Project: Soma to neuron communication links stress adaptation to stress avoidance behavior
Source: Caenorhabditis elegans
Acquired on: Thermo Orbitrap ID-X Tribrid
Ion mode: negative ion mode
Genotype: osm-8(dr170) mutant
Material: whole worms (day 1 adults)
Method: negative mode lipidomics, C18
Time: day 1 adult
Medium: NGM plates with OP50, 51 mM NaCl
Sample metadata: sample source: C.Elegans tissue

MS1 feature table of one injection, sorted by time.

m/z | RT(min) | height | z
527.358 | 4.84 | 1.1e5 | -
288.998 | 4.84 | 9.9e4 | -
392.156 | 4.84 | 9.8e4 | -
385.223 | 4.84 | 9.7e4 | -
856.534 | 4.84 | 9.6e4 | -
383.171 | 4.84 | 9.2e4 | -
475.290 | 4.84 | 8.7e4 | -
563.307 | 4.84 | 8.5e4 | -
510.218 | 4.84 | 8.4e4 | -
469.229 | 4.84 | 8.3e4 | -
451.255 | 4.84 | 8.1e4 | -
310.202 | 4.84 | 7.5e4 | -
485.239 | 4.84 | 7.5e4 | -
434.211 | 4.84 | 7.3e4 | -
573.291 | 4.84 | 6.3e4 | -
467.410 | 4.84 | 6.2e4 | -
498.219 | 4.84 | 6.1e4 | -
290.132 | 4.84 | 5.5e4 | -
469.244 | 4.84 | 4.9e4 | -
427.270 | 4.84 | 4.5e4 | -
407.192 | 4.87 | 2.4e5 | -
427.114 | 4.87 | 2.4e5 | -
355.158 | 4.87 | 2.3e5 | -
343.139 | 4.87 | 2.2e5 | -
415.197 | 4.87 | 2.1e5 | -
287.186 | 4.87 | 2.1e5 | -
453.395 | 4.87 | 2.0e5 | -
291.145 | 4.87 | 1.9e5 | -
275.114 | 4.87 | 1.8e5 | -
890.575 | 4.87 | 1.8e5 | -
449.202 | 4.87 | 1.8e5 | -
519.280 | 4.87 | 1.7e5 | -
581.191 | 4.87 | 1.7e5 | 1
399.166 | 4.87 | 1.6e5 | -
473.282 | 4.87 | 1.6e5 | -
303.145 | 4.87 | 1.6e5 | -
463.218 | 4.87 | 1.6e5 | -
432.113 | 4.87 | 1.6e5 | -
465.307 | 4.87 | 1.6e5 | -
359.207 | 4.87 | 1.5e5 | -
549.292 | 4.87 | 1.5e5 | -
303.108 | 4.87 | 1.5e5 | -
487.254 | 4.87 | 1.5e5 | -
429.249 | 4.87 | 1.4e5 | -
271.082 | 4.87 | 1.4e5 | -
615.458 | 4.87 | 1.3e5 | -
361.150 | 4.87 | 1.3e5 | -
533.296 | 4.87 | 1.3e5 | -
503.213 | 4.87 | 1.2e5 | -
339.181 | 4.87 | 1.2e5 | -
347.135 | 4.87 | 1.2e5 | -
441.212 | 4.87 | 1.2e5 | -
493.426 | 4.87 | 1.2e5 | -
305.023 | 4.87 | 1.2e5 | -
311.150 | 4.87 | 1.1e5 | -
501.233 | 4.87 | 1.1e5 | -
465.233 | 4.87 | 1.1e5 | -
305.124 | 4.87 | 1.1e5 | -
286.000 | 4.87 | 1.0e5 | -
375.238 | 4.87 | 1.0e5 | -
261.098 | 4.87 | 1.0e5 | -
517.301 | 4.87 | 1.0e5 | -
479.249 | 4.87 | 1.0e5 | -
345.119 | 4.87 | 9.5e4 | -
437.239 | 4.87 | 9.5e4 | -
441.322 | 4.87 | 9.4e4 | -
487.291 | 4.87 | 9.3e4 | -
403.160 | 4.87 | 8.9e4 | -
340.210 | 4.87 | 8.7e4 | -
346.159 | 4.87 | 8.7e4 | -
410.166 | 4.87 | 8.3e4 | -
297.098 | 4.87 | 8.2e4 | -
403.270 | 4.87 | 7.1e4 | -
545.296 | 4.87 | 6.7e4 | -
346.259 | 4.87 | 6.3e4 | -
331.176 | 4.89 | 2.3e5 | -
287.150 | 4.89 | 2.3e5 | -
431.193 | 4.89 | 2.1e5 | -
435.223 | 4.89 | 2.0e5 | -
577.232 | 4.89 | 2.0e5 | -
329.124 | 4.89 | 2.0e5 | -
399.202 | 4.89 | 2.0e5 | -
484.213 | 4.89 | 1.9e5 | -
453.234 | 4.89 | 1.7e5 | -
505.265 | 4.89 | 1.7e5 | -
489.270 | 4.89 | 1.6e5 | -
561.291 | 4.89 | 1.6e5 | -
395.192 | 4.89 | 1.5e5 | -
497.421 | 4.89 | 1.5e5 | -
369.191 | 4.89 | 1.3e5 | -
413.221 | 4.89 | 1.3e5 | -
495.225 | 4.89 | 1.2e5 | -
627.413 | 4.89 | 1.2e5 | -
473.274 | 4.89 | 1.2e5 | -
285.098 | 4.89 | 1.2e5 | -
418.216 | 4.89 | 1.2e5 | -
535.312 | 4.89 | 1.1e5 | -
501.270 | 4.89 | 1.1e5 | -
451.218 | 4.89 | 1.1e5 | -
503.249 | 4.89 | 1.1e5 | -
457.280 | 4.89 | 1.1e5 | -
487.218 | 4.89 | 1.1e5 | -
471.223 | 4.89 | 1.0e5 | -
415.270 | 4.89 | 9.4e4 | -
387.239 | 4.89 | 9.4e4 | -
441.249 | 4.89 | 9.4e4 | -
348.174 | 4.89 | 8.8e4 | -
404.200 | 4.89 | 8.8e4 | -
332.143 | 4.89 | 8.8e4 | -
481.229 | 4.89 | 8.3e4 | -
499.255 | 4.89 | 8.0e4 | -
355.212 | 4.89 | 7.8e4 | -
452.177 | 4.89 | 7.5e4 | -
523.275 | 4.89 | 7.5e4 | -
551.271 | 4.89 | 7.5e4 | -
559.348 | 4.89 | 7.3e4 | -
457.317 | 4.89 | 7.2e4 | -
595.494 | 4.89 | 7.0e4 | -
485.275 | 4.89 | 6.7e4 | -
355.249 | 4.89 | 6.5e4 | -
513.379 | 4.89 | 6.4e4 | -
315.109 | 4.92 | 1.2e5 | -
571.384 | 4.92 | 1.2e5 | -
427.233 | 4.92 | 1.0e5 | -
810.491 | 4.92 | 9.4e4 | -
371.244 | 4.92 | 7.9e4 | -
281.238 | 4.97 | 2.0e5 | -
858.549 | 4.97 | 1.7e5 | 1
288.292 | 4.97 | 1.5e5 | -
529.265 | 4.97 | 7.0e4 | -
455.337 | 4.97 | 4.2e4 | -
445.254 | 4.99 | 1.9e5 | -
437.400 | 4.99 | 7.4e4 | -
305.248 | 4.99 | 4.0e4 | -
589.286 | 4.99 | 3.6e4 | -
478.330 | 5.02 | 1.5e5 | -
874.580 | 5.02 | 7.4e4 | -
499.327 | 5.02 | 5.0e4 | -
844.534 | 5.02 | 3.6e4 | -
788.507 | 5.04 | 6.9e4 | -
509.170 | 5.04 | 6.4e4 | -
772.512 | 5.04 | 6.2e4 | -
454.398 | 5.04 | 4.3e4 | -
459.296 | 5.04 | 4.2e4 | -
298.283 | 5.07 | 4.2e4 | -
341.306 | 5.07 | 3.7e4 | -
846.549 | 5.09 | 5.4e4 | -
872.565 | 5.12 | 1.7e5 | 1
480.346 | 5.12 | 1.5e5 | -
381.207 | 5.12 | 1.1e5 | -
882.548 | 5.17 | 8.5e4 | -
834.549 | 5.17 | 5.4e4 | -
697.359 | 5.20 | 1.1e5 | 1
361.296 | 5.20 | 5.2e4 | -
383.353 | 5.22 | 1.4e5 | 1
510.379 | 5.22 | 9.9e4 | -
551.468 | 5.22 | 5.7e4 | -
339.254 | 5.22 | 4.0e4 | -
392.156 | 5.22 | 3.5e4 | -
519.245 | 5.25 | 1.0e5 | -
325.275 | 5.25 | 5.8e4 | -
411.348 | 5.25 | 5.0e4 | -
343.285 | 5.25 | 3.5e4 | -
744.481 | 5.27 | 5.3e4 | -
581.478 | 5.27 | 4.2e4 | -
425.290 | 5.27 | 3.6e4 | -
253.181 | 5.27 | 3.6e4 | -
924.559 | 5.27 | 3.5e4 | -
297.280 | 5.30 | 1.7e5 | -
351.251 | 5.30 | 1.3e5 | -
367.089 | 5.30 | 5.0e4 | -
519.317 | 5.30 | 4.8e4 | -
385.296 | 5.30 | 4.5e4 | -
854.554 | 5.30 | 4.2e4 | -
463.237 | 5.32 | 3.8e4 | -
816.539 | 5.32 | 3.7e4 | -
589.323 | 5.32 | 3.7e4 | -
416.237 | 5.32 | 3.6e4 | -
770.497 | 5.35 | 1.2e5 | 1
393.277 | 5.37 | 9.5e4 | -
613.541 | 5.37 | 5.3e4 | -
353.196 | 5.37 | 4.1e4 | -
479.213 | 5.37 | 3.4e4 | -
531.244 | 5.42 | 4.8e4 | -
515.359 | 5.42 | 4.2e4 | -
589.286 | 5.42 | 3.5e4 | -
870.549 | 5.45 | 4.3e4 | -
575.271 | 5.45 | 3.9e4 | -
340.293 | 5.45 | 3.8e4 | -
567.266 | 5.45 | 3.6e4 | -
878.554 | 5.48 | 5.7e4 | -
510.171 | 5.48 | 4.8e4 | -
888.596 | 5.48 | 4.5e4 | -
543.280 | 5.48 | 3.9e4 | -
314.010 | 5.48 | 3.7e4 | -
395.316 | 5.48 | 3.6e4 | -
896.564 | 5.50 | 1.3e5 | 1
760.512 | 5.50 | 5.2e4 | -
880.569 | 5.50 | 4.7e4 | -
904.591 | 5.50 | 4.6e4 | -
